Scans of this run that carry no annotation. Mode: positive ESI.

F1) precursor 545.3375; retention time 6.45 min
DOMINANT, >50% | 542.4310 545.3444
MAJOR, 20-50% | 89.0591 133.0839 141.1603 177.1094 201.1510 213.1136 227.1250 265.1413 365.1458 369.2335 371.2364 383.2024 385.2229 401.2144 451.3619 468.3891 527.3195 529.3355 543.3719 543.4447

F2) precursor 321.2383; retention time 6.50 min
DOMINANT, >50% | 321.2429
MAJOR, 20-50% | 305.2660
MINOR, 5-20% | 97.0994 116.9929 146.1062 151.0972 204.1270 219.1003 237.1726 301.1390 302.1072 303.1836 303.2312 304.2344 307.2213 319.2169
TRACE, <5% | 86.1018 89.0565 137.1312 169.0644 176.1528 276.1927

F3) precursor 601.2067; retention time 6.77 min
DOMINANT, >50% | 601.2040
MINOR, 5-20% | 233.0790 381.0941 479.1654
TRACE, <5% | 85.1024 115.0745 133.0845 175.1120 177.1088 241.1607 283.1602 382.0919 415.2569 421.1400 480.1773 582.4215 583.3475 583.4036 583.4462 585.3735 599.3965 599.4599

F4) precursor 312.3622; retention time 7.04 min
DOMINANT, >50% | 312.3625
TRACE, <5% | 107.0851 112.1197 123.0959 125.0979 127.0753 135.1241 138.0669 147.1127 197.1557 198.1639 217.1565 224.1688 239.2382 255.1679 265.2501 277.2145 293.2235 293.2472 295.1998 297.2496 310.2032

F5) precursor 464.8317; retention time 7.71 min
DOMINANT, >50% | 133.0859 456.3154
MAJOR, 20-50% | 89.0590 117.0906 177.1133 351.1955 449.3790 463.3067
MINOR, 5-20% | 85.1024 157.1220 175.1356 188.1023 221.1471 254.1443 265.1622 289.1671 343.3204 352.2036 450.3906 453.8499 456.8206 457.3224

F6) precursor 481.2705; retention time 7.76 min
DOMINANT, >50% | 341.1125 481.2688
MINOR, 5-20% | 185.1146 342.1145 479.3472
TRACE, <5% | 157.1214 175.1367 196.9959

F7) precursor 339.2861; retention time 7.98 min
DOMINANT, >50% | 339.2873
MINOR, 5-20% | 337.1032
TRACE, <5% | 109.1036 119.0820 123.1218 129.0908 133.1028 135.1193 149.0830 151.1410 173.1358 177.1641 191.1792 199.1245 199.1637 233.1895 241.2147 247.1637 247.2460 259.2062 323.2149 337.1962

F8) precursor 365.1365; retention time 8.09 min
DOMINANT, >50% | 365.1366
MINOR, 5-20% | 89.0563 111.0807 149.0278 161.1289 173.1182 221.1098 243.1033
TRACE, <5% | 99.0797 100.0782 107.0851 157.1222 159.1150 182.1919 191.0647 204.1871 261.2241 283.2425 315.3107 349.2626 349.3653 363.2480

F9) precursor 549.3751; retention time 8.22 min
DOMINANT, >50% | 549.3743
MINOR, 5-20% | 547.3629
TRACE, <5% | 95.0855 99.0793 145.0986 149.0585 153.0909 173.0888 177.1162 211.0936 237.1094 267.1185 295.1915 297.2783 311.3123 337.0987 391.2608 511.3896 530.4031 546.3712 546.4003 547.4415

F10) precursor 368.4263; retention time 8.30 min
DOMINANT, >50% | 368.4258
TRACE, <5% | 99.0802 109.0993 123.1104 129.0649 133.1005 134.1056 145.1049 147.1139 149.1361 159.1189 173.1344 175.1486 231.0291 234.2370 241.1931 249.1116 307.2773 349.2596 353.2995 366.1426 366.3379

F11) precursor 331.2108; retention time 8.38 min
DOMINANT, >50% | 149.0595 331.2093
MINOR, 5-20% | 105.0349 150.0640 329.1949
TRACE, <5% | 109.0632 117.0752 131.0851 149.0891 278.1856 307.9111

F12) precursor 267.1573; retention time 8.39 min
DOMINANT, >50% | 267.1557
MINOR, 5-20% | 95.0498 133.0880 169.0469 189.0498 198.1217 231.2122
TRACE, <5% | 151.9987 154.0275 207.1010 207.1506 209.0750 251.1770 265.1172

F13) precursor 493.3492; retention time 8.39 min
DOMINANT, >50% | 493.3496
MINOR, 5-20% | 85.0990 133.0829 149.0244 193.1234 239.1483 307.1959 491.3382
TRACE, <5% | 95.0537 119.0861 155.1807 159.1104 166.0909 177.1114 181.0865 211.0931 230.1729 289.1788 313.2728 347.2208 449.3857 455.3654

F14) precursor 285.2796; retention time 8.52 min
DOMINANT, >50% | 285.2818
MINOR, 5-20% | 90.0621 113.0639 127.0775 131.0718 135.1263 149.1256 154.1312 189.0835 189.1674 195.1479 207.0987 207.1478 209.1910 215.1264 240.2330 249.2299 267.1532 283.2754
TRACE, <5% | 192.1790

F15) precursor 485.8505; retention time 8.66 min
DOMINANT, >50% | 89.0569 133.0851 211.1311 477.3316 481.2524 483.3155 483.3695
MAJOR, 20-50% | 79.0531 84.0884 95.0891 117.0917 159.1079 165.1246 175.1315 193.1197 195.1379 283.2564 333.1893 467.3740 475.3572 477.8411 485.8502

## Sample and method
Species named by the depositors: Homo sapiens
Instrument: maXis
Preparation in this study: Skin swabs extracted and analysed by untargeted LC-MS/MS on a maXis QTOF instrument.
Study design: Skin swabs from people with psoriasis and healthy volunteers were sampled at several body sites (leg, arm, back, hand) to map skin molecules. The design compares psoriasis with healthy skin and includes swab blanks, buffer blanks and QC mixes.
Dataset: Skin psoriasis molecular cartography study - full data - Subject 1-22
